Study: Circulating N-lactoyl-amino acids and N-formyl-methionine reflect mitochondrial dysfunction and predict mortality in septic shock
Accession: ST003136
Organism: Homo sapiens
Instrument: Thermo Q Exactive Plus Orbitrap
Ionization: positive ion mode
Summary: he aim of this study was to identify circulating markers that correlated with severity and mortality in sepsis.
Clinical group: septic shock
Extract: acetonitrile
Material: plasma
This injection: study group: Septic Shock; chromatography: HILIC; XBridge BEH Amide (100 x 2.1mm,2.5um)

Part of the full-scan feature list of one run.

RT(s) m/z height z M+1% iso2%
99 156.102 2.1e5 - - -
99 167.057 1.8e5 - - -
99 300.134 1.4e5 - - -
99 156.065 1.3e5 - - -
99 167.107 1.3e5 - - -
101 299.139 1.2e6 1 19 -
101 503.036 1.1e6 1 21 21
101 583.255 1.0e6 1 36 -
101 570.356 5.9e5 1 38 -
101 333.098 5.0e5 - - -
101 179.128 4.4e5 - - -
101 392.279 3.4e5 - - -
101 249.097 3.2e5 - - -
101 358.295 2.8e5 - - -
101 582.245 2.2e5 - - -
101 285.123 1.8e5 - - -
101 510.031 1.7e5 - - -
101 548.371 1.7e5 - - -
101 331.113 1.5e5 - - -
101 284.116 1.4e5 - - -
101 192.105 1.2e5 - - -
101 158.118 1.0e5 - - -
102 74.096 1.4e6 - - -
102 546.354 1.4e6 1 32 -
102 510.355 1.1e6 1 28 -
102 80.049 9.1e5 - - -
102 343.295 8.1e5 - - -
102 477.224 4.0e5 - - -
102 328.231 1.9e5 - - -
102 136.076 1.9e5 - - -
102 128.107 1.6e5 - - -
102 104.106 1.4e5 - - -
102 211.133 9.2e4 - - -
103 526.293 1.9e6 1 27 -
103 461.229 1.5e6 1 24 -
103 508.376 8.9e5 1 22 -
103 542.324 8.7e5 1 33 -
103 302.215 7.9e5 - - -
103 356.279 7.4e5 - - -
103 160.043 5.7e5 - - -
